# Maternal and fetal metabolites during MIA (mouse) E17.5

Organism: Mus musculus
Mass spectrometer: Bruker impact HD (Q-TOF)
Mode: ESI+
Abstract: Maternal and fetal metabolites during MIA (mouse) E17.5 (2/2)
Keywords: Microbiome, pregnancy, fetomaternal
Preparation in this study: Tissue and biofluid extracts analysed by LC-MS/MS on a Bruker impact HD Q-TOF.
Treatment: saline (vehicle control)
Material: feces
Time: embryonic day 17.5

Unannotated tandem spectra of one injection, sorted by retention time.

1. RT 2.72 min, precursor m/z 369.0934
125.060	23
287.162	19
297.177	23
334.026	17
337.165	18
338.067	18
349.232	24
367.176	21
367.203	43
369.091	100

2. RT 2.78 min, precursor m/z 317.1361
107.049	19
133.064	67
134.067	8
145.064	9
161.061	16
187.075	13
205.083	20
263.108	20
281.118	100
282.123	12

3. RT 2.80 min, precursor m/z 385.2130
100.075	7
107.048	7
220.131	43
237.157	33
238.164	8
297.185	7
383.173	20
383.199	19
383.258	9
385.215	100

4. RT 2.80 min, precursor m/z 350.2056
130.087	23
139.050	39
157.076	26
205.093	35
251.180	24
269.189	34
289.219	23
304.195	40
348.205	41
350.207	100

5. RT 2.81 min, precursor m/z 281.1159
144.081	9
149.019	16
161.059	18
187.076	11
231.107	9
233.077	10
245.121	20
263.106	24
271.052	10
281.119	100

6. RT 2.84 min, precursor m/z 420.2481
166.085	4
168.101	7
195.107	3
277.152	4
278.163	4
294.152	3
295.166	12
401.235	5
418.233	3
420.249	100

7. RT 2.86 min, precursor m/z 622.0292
222.021	7
232.922	8
329.105	7
455.975	6
488.765	6
583.957	6
586.288	10
592.605	6
620.268	8
622.029	100

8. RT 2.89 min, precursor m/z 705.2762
170.057	35
217.078	23
325.115	27
344.118	32
443.164	74
461.165	93
507.174	22
578.200	50
677.307	23
705.282	100

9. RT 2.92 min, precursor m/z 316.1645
130.076	27
133.064	25
146.058	23
149.056	40
171.113	27
185.078	32
271.096	25
314.107	35
314.220	24
316.167	100

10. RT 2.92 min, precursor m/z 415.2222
156.075	15
208.116	16
233.111	15
237.160	48
250.144	23
268.183	15
299.090	32
413.205	18
413.248	32
415.224	100

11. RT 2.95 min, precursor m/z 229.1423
115.063	18
128.949	12
131.055	15
140.054	14
148.078	20
165.121	13
182.070	21
204.966	18
211.133	21
229.141	100

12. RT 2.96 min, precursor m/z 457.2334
86.100	25
184.075	35
206.118	41
292.165	27
309.178	57
387.070	30
455.203	28
455.232	40
455.287	27
457.231	100

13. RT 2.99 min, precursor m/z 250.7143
83.084	82
132.108	74
148.061	52
159.119	100
161.134	58
233.181	98
234.182	68
237.201	58
242.207	65
246.810	67

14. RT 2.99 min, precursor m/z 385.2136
175.079	16
220.131	54
237.159	42
269.147	17
276.079	16
329.214	15
383.175	26
383.203	74
383.249	22
385.213	100

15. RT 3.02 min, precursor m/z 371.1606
144.095	4
172.075	6
173.110	4
179.081	4
195.058	5
208.097	7
317.211	4
353.151	7
369.230	23
371.162	100

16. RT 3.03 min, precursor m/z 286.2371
116.049	10
140.029	11
198.046	11
233.197	10
244.116	13
250.220	10
262.139	14
265.140	14
268.227	23
286.235	100

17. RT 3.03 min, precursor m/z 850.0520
409.231	6
445.206	6
655.966	7
675.970	6
694.007	6
808.000	100
809.010	19
810.008	7
848.362	6
850.060	24

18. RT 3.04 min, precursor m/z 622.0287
246.930	6
277.097	6
320.111	17
331.950	6
393.151	4
445.202	13
509.683	4
620.267	8
620.338	7
622.026	100

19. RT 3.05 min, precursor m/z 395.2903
171.081	22
175.075	15
189.132	17
213.123	26
261.158	17
357.168	15
377.274	38
393.185	31
393.218	36
395.288	100

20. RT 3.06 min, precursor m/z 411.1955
147.042	29
177.054	100
181.015	8
235.143	41
253.072	6
265.152	31
275.084	8
309.133	10
409.208	16
411.191	56

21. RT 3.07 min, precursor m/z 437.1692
176.067	10
207.044	8
321.076	12
378.098	74
379.106	16
420.141	21
421.154	18
435.185	15
435.274	8
437.172	100

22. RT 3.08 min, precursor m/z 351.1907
124.076	21
136.075	22
164.070	100
165.070	5
182.080	96
183.082	12
253.189	5
277.214	5
333.208	5
349.197	6

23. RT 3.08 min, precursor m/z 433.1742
135.043	7
167.134	7
181.050	8
255.133	6
283.095	8
400.055	7
431.153	8
431.211	9
431.255	12
433.172	100

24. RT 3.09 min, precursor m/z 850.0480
299.933	7
323.097	7
409.150	5
421.146	6
543.963	15
675.981	13
807.862	6
808.003	100
809.014	15
850.048	39

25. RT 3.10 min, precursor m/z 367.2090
83.087	11
95.049	10
166.118	11
198.087	10
221.112	12
331.182	15
350.214	12
351.201	21
365.196	29
367.206	100

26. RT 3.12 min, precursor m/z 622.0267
262.119	6
331.947	8
393.971	9
410.209	6
558.022	6
614.988	6
619.250	7
620.259	10
620.366	7
622.027	100

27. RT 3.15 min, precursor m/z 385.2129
149.057	22
220.132	66
237.157	52
347.226	18
363.133	12
365.231	12
374.655	17
383.190	23
383.245	11
385.214	100

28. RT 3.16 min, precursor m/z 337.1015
169.988	17
179.140	17
194.080	22
303.200	16
317.897	19
318.107	22
319.158	41
335.173	16
335.231	39
337.103	100

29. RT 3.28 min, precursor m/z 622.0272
245.934	6
269.937	6
294.234	6
331.952	11
475.988	5
619.246	8
619.353	6
620.235	6
620.281	7
622.029	100

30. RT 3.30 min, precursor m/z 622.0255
245.935	10
282.119	6
301.184	6
331.953	12
393.972	8
445.211	7
619.391	6
620.271	8
620.339	7
622.031	100
